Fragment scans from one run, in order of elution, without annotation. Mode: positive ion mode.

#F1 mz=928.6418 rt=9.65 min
87.0431 99
101.0967 23
117.0910 40
337.1062 25
389.2510 17
447.2926 31
505.3305 19
563.3881 20
621.4210 31
622.4178 18
679.4656 36
737.5108 33
795.5473 18
907.6172 64
908.1219 50
926.1666 27
926.7037 28
928.6440 100

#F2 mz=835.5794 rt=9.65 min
99.0789 14
117.0905 16
157.1223 12
175.1306 12
331.2335 10
337.1069 11
447.2849 11
467.3072 11
496.3334 17
525.3541 13
554.3598 10
554.8740 10
583.3990 12
612.4121 10
679.4465 11
783.8713 13
833.6030 18
835.5775 100

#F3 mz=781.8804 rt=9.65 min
81.0294 26
87.0441 100
99.0794 38
117.0890 49
175.1342 31
273.1848 28
365.1337 26
409.2668 37
591.3756 31
619.3994 33
641.4276 27
662.4623 33
737.4987 48
776.8833 46
777.9902 35
778.5444 29
779.5364 52
781.8788 59

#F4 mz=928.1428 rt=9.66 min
87.0439 100
117.0886 28
157.1205 16
203.1254 12
447.2903 16
505.3408 26
621.4188 14
679.4459 12
680.4738 12
737.5085 16
795.5355 16
853.5947 12
907.6219 47
908.1306 47
908.6178 27
925.6678 22
926.1725 13
928.1394 91

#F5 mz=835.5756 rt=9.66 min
81.0310 9
99.0815 12
101.0943 13
117.0913 22
175.1331 14
186.1263 12
305.8690 9
331.2281 9
337.1030 13
363.9115 10
409.2681 9
438.2825 10
447.2964 12
496.3202 10
525.3519 9
833.0957 15
833.6176 16
835.5767 100

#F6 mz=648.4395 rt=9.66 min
117.0902 5
337.1040 100
338.1088 12
648.4406 28

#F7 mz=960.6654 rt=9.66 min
87.0430 4
117.0901 5
308.0902 3
337.1060 17
621.4129 3
872.5634 4
873.1232 5
931.0950 4
931.6371 6
956.7258 3
957.1640 6
957.3205 3
957.6756 9
957.8522 3
958.1780 12
958.3271 5
958.6798 13
960.6597 100

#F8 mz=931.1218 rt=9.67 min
87.0442 10
115.0765 2
203.1282 2
337.1060 2
447.2846 2
679.4622 3
737.5009 3
738.5159 2
795.5425 2
907.6151 8
908.1264 10
908.6253 3
926.6691 2
927.6890 2
928.1426 26
928.6448 23
929.1541 24
931.1212 100

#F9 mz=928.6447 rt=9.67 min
87.0440 44
117.0889 9
157.1195 9
203.1286 11
505.3285 8
563.3713 10
621.4249 11
679.4565 10
737.4994 10
795.5464 7
907.6124 32
908.0655 7
908.1188 24
908.6207 13
925.6636 17
926.1774 10
926.6563 8
928.6442 100

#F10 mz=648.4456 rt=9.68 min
81.0305 4
117.0892 6
337.1032 100
338.1070 18
646.4281 4
648.4417 54

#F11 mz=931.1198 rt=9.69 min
87.0442 12
117.0899 2
175.1315 3
203.1174 2
233.1758 2
258.1612 2
261.1718 1
795.5500 2
879.0917 2
880.6224 2
907.6204 7
908.1203 10
908.6192 3
927.7109 2
928.1425 33
928.6472 32
929.1546 21
931.1211 100

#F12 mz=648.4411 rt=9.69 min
117.0903 6
186.1232 5
233.1739 8
302.2089 4
337.1033 100
338.1057 13
646.4356 7
646.9279 5
648.4424 63

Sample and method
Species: Homo sapiens
Mass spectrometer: maXis
Material: feces
Data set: Danone fermentation study
Tags: fecal, fermentation, fermented foods
